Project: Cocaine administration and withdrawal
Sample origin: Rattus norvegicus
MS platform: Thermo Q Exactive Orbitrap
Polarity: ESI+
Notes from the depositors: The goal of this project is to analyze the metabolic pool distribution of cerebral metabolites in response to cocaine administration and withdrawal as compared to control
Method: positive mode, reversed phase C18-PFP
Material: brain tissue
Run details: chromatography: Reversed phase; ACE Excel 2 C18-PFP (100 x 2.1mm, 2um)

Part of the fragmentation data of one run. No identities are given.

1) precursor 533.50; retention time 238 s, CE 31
Mass,Relative
177.07,7
199.15,4
207.54,6
221.10,11
229.78,12
243.05,5
251.60,24
265.02,7
273.50,19
294.66,2
295.49,13
309.08,3
317.55,10
339.48,6
353.17,3
361.33,2
383.38,3
405.85,3
427.74,4
449.48,3
471.51,4
472.17,2
480.87,16
494.06,2
502.89,17
515.74,15
516.35,100
524.72,7

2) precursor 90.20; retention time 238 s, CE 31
Mass,Relative
60.08,3
61.07,21
62.00,100
72.14,87
73.07,5

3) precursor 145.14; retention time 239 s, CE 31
Mass,Relative
85.12,100
86.17,7
99.14,2
103.06,5
127.09,46

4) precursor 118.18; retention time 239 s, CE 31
Mass,Relative
72.07,100
100.10,3
101.12,2

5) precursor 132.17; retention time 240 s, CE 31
Mass,Relative
86.17,100

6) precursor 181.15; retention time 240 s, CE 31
Mass,Relative
132.33,5
133.18,59
134.13,100
135.14,22
136.18,2
149.00,14
160.94,2
162.02,4
163.07,5

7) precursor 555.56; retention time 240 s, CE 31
Mass,Relative
177.06,7
199.17,6
207.57,6
221.14,16
229.64,18
243.05,9
251.50,19
252.20,5
265.05,7
273.08,8
273.74,18
295.44,15
309.05,4
317.50,10
339.35,5
353.16,4
361.64,6
405.59,4
427.63,4
449.34,4
471.48,4
480.87,3
493.69,8
502.89,19
516.30,5
524.85,20
537.79,20
538.41,100

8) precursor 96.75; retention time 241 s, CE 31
Mass,Relative
55.16,33
69.16,60
79.22,100

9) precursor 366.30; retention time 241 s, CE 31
Mass,Relative
264.26,10
292.21,5
293.29,8
305.32,5
320.27,100
321.32,22
322.32,7

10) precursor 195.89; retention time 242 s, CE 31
Mass,Relative
89.16,3
133.08,3
134.18,5
135.29,5
137.17,3
149.05,3
150.09,4
151.12,3
154.12,6
163.21,23
164.00,100
177.05,11
178.07,12
179.04,3

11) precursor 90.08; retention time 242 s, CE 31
Mass,Relative
60.18,7
60.89,11
61.90,100
72.05,100
73.22,9
90.09,3

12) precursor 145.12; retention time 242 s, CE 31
Mass,Relative
85.10,100
86.12,6
99.14,2
103.12,5
127.06,47

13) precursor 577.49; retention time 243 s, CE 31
Mass,Relative
177.05,9
199.13,7
207.61,6
221.07,16
229.49,21
243.04,6
251.60,23
265.03,10
273.65,27
294.91,5
295.57,17
309.23,5
317.65,8
339.67,6
353.17,6
383.59,5
427.53,5
449.67,5
471.42,6
493.53,6
515.61,6
516.23,6
524.83,18
538.25,6
546.71,21
547.32,6
559.59,11
560.34,100

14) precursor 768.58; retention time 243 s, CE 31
Mass,Relative
399.28,8
422.26,5
512.49,6
521.45,46
555.26,14
556.32,3
566.13,4
574.69,23
575.35,7
578.10,31
579.14,15
622.58,19
631.43,100
632.40,10
679.84,5
683.43,6
690.27,6
707.28,29
708.32,8
718.73,10
724.55,29
730.53,6
749.37,8
751.92,4
753.21,7
754.40,3
755.73,8
756.69,13

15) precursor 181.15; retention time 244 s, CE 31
Mass,Relative
133.08,64
134.10,100
135.09,24
148.97,15
161.18,2
162.07,4
163.07,5

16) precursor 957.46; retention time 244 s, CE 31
Mass,Relative
538.18,44
637.20,33
693.48,29
773.41,32
822.34,57
858.57,36
888.24,79
891.20,33
893.51,34
894.79,39
898.16,32
907.69,46
908.61,39
911.60,44
912.46,54
917.29,32
921.25,88
921.94,52
926.17,51
929.52,51
930.27,56
934.86,45
935.51,31
937.11,33
938.62,70
939.60,80
942.28,100
945.15,69

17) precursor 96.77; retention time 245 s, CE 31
Mass,Relative
55.14,27
56.32,17
68.12,24
69.16,72
79.14,100
82.25,7

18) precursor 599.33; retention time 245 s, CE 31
Mass,Relative
177.14,5
199.11,5
207.51,5
221.01,19
229.61,15
243.03,7
251.57,22
265.02,12
273.50,17
295.64,19
309.07,6
317.52,9
339.08,5
339.83,4
353.14,6
361.55,4
397.14,5
471.45,6
493.59,6
515.74,5
537.75,10
538.42,4
546.70,19
547.36,4
560.05,6
568.81,25
581.58,9
582.37,100

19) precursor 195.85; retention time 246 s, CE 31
Mass,Relative
133.16,2
134.14,8
135.18,5
137.10,4
138.11,2
149.12,2
150.08,2
151.13,12
152.15,4
154.16,5
163.20,19
164.00,100
167.12,3
168.14,4
177.07,9
178.09,9
179.13,3

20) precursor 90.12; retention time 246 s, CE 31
Mass,Relative
59.31,2
61.78,100
72.06,88
73.24,5
90.03,2

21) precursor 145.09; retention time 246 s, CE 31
Mass,Relative
85.09,100
86.12,6
99.08,2
103.09,5
127.04,46

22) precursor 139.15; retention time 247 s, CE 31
Mass,Relative
69.06,100
83.05,9
93.17,2
95.10,7
97.19,4
121.15,28
139.20,6

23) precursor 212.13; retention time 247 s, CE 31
Mass,Relative
119.19,3
149.14,4
151.14,4
160.23,2
165.09,2
166.15,3
183.11,3
193.11,15
194.20,10
195.18,100

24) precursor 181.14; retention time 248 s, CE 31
Mass,Relative
132.11,3
133.15,58
134.15,100
135.10,23
149.04,13
162.03,4
163.06,3

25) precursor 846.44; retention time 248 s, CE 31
Mass,Relative
537.98,100
636.76,63
693.56,48
723.36,44
731.03,24
754.85,31
758.57,26
762.32,47
764.29,44
771.44,52
785.70,25
795.45,30
801.29,48
802.63,58
811.24,32
815.16,33
822.68,28
825.63,26
827.41,75
828.18,48
829.01,25
830.16,73
831.10,79
832.49,68
833.93,40
834.74,56
835.92,66
836.81,27

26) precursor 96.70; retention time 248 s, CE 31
Mass,Relative
55.16,54
68.16,9
69.13,61
79.18,100
97.00,3

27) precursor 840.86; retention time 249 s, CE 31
Mass,Relative
489.41,4
538.02,91
539.06,5
562.11,5
579.22,17
580.34,3
615.22,4
624.44,10
627.83,18
628.50,10
637.03,100
638.15,5
673.22,4
689.18,6
690.26,10
693.41,15
694.08,7
707.24,44
708.25,14
723.29,7
724.01,4
739.45,7
753.28,10
762.80,4
815.16,5
823.13,6
825.84,5
828.94,42

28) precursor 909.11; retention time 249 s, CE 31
Mass,Relative
507.12,3
537.93,16
538.57,19
541.40,3
579.13,6
605.91,4
608.49,2
624.11,3
625.02,3
637.08,33
689.42,3
690.23,2
693.74,7
707.19,28
708.36,7
723.66,4
738.70,52
756.21,6
795.19,30
796.07,4
825.05,3
834.60,42
835.20,27
840.60,100
841.33,30
858.52,3
864.69,3
886.80,3

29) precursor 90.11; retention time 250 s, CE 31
Mass,Relative
58.35,5
60.40,6
61.44,58
62.11,49
72.06,100
73.08,3
90.07,3

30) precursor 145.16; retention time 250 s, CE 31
Mass,Relative
85.11,100
86.17,6
99.07,3
103.17,5
127.06,47

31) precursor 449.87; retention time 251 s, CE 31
Mass,Relative
432.49,2
438.32,100

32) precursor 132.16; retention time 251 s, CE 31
Mass,Relative
86.13,100
113.08,2

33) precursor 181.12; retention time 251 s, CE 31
Mass,Relative
132.28,5
133.17,61
134.15,100
135.18,21
149.06,16
162.07,4
163.06,4

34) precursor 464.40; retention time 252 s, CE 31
Mass,Relative
335.10,2
452.97,100
453.79,3

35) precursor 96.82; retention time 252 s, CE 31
Mass,Relative
55.12,38
67.21,10
69.17,84
79.09,100

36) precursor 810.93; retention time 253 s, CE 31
Mass,Relative
461.36,3
480.89,3
494.89,10
495.84,3
548.15,2
587.02,3
594.26,7
595.01,4
634.63,2
643.63,8
671.81,3
675.30,3
680.78,4
681.48,4
721.80,4
730.17,3
730.99,2
739.29,5
745.02,9
745.71,100
747.40,3
779.13,6
790.68,4
795.09,12
795.83,3
796.71,2
797.57,10
799.60,3

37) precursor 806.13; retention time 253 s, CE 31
Mass,Relative
512.46,4
555.20,2
568.76,2
574.66,3
575.53,2
578.05,16
579.29,3
622.86,3
631.31,18
634.43,10
683.42,2
684.34,3
691.41,2
707.29,9
721.40,3
724.49,21
744.34,4
745.30,5
746.29,3
752.80,5
756.38,8
761.42,3
762.30,100
763.57,8
764.42,3
788.70,3
789.76,3
794.10,4

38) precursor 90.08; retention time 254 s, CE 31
Mass,Relative
59.53,4
61.07,14
61.91,72
72.15,100
73.15,3
89.95,4

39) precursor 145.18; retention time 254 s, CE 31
Mass,Relative
85.09,100
86.11,4
103.16,3
127.06,33

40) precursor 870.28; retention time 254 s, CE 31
Mass,Relative
523.47,6
582.26,9
632.01,8
722.34,5
740.29,15
741.32,6
762.26,13
763.00,5
766.99,100
778.51,6
791.56,11
792.19,7
799.31,8
815.79,7
816.82,6
818.45,5
831.12,5
831.89,5
836.89,11
840.08,5
842.04,5
842.92,6
851.12,5
855.33,7
856.13,6
856.90,8
857.65,6
859.07,7

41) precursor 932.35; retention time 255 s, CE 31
Mass,Relative
537.91,15
538.53,5
579.23,3
637.00,30
660.15,2
670.48,3
690.31,3
693.59,4
707.21,14
708.25,2
738.50,37
739.18,5
759.32,3
794.93,11
795.65,3
807.57,3
858.72,38
864.59,100
865.43,3
866.57,4

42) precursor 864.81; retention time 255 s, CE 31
Mass,Relative
489.51,4
537.98,76
538.59,24
579.21,10
627.87,19
628.56,15
636.90,100
637.54,52
660.37,19
670.45,3
689.18,7
690.24,9
693.80,8
707.20,42
708.18,10
759.27,8
777.15,7
777.76,4
796.34,4
798.98,9
807.46,4
811.34,4
812.66,6
844.96,4
846.66,5
852.14,6
852.91,30
853.69,4

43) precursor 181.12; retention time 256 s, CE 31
Mass,Relative
132.10,3
133.16,66
134.11,100
135.08,23
148.97,18
161.04,3
162.06,4
163.11,5

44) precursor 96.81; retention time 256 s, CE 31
Mass,Relative
55.20,37
69.19,100
79.09,70
96.99,8

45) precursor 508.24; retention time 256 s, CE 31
Mass,Relative
221.14,3
229.73,3
251.71,4
273.48,3
291.17,4
305.77,3
320.41,4
335.20,3
349.83,3
364.36,3
378.88,2
488.05,3
496.91,100
497.77,4

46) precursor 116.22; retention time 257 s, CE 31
Mass,Relative
70.09,100
84.10,4

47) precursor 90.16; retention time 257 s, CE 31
Mass,Relative
60.50,12
61.10,11
61.85,96
72.15,100
73.12,4
90.06,4

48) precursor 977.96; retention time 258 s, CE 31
Mass,Relative
524.78,21
850.42,29
868.79,22
869.93,26
875.57,27
901.63,42
910.13,26
916.76,42
919.03,50
929.34,60
930.43,28
932.67,80
933.67,73
934.64,83
936.03,22
939.37,59
940.26,25
941.23,38
946.72,67
947.92,50
951.11,40
953.58,35
955.00,26
959.27,90
960.22,100
961.34,42
964.11,28
967.48,40

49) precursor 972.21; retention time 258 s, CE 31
Mass,Relative
557.97,9
762.89,9
833.74,11
834.39,10
863.54,8
870.98,10
882.00,18
890.06,11
890.80,21
891.49,14
896.08,13
896.99,7
905.93,7
914.96,21
920.61,9
921.32,21
922.10,10
927.24,100
928.13,64
929.22,6
934.49,20
944.37,13
949.07,9
951.05,11
953.43,16
954.18,12
956.52,14
959.01,7

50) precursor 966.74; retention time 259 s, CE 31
Mass,Relative
501.28,4
542.31,3
557.90,5
803.42,3
806.50,3
826.52,8
870.48,3
872.14,3
874.59,3
882.88,26
883.52,19
884.66,4
885.28,6
888.52,3
916.70,20
921.99,4
922.65,100
924.04,4
934.56,7
935.78,4

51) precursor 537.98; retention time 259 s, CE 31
Mass,Relative
221.11,5
229.73,5
243.15,4
251.67,4
265.07,3
271.03,2
273.51,6
291.21,3
295.59,6
305.87,5
317.57,3
320.50,6
335.01,5
349.78,4
364.42,3
379.12,4
496.86,3
502.74,3
517.41,3
526.35,100
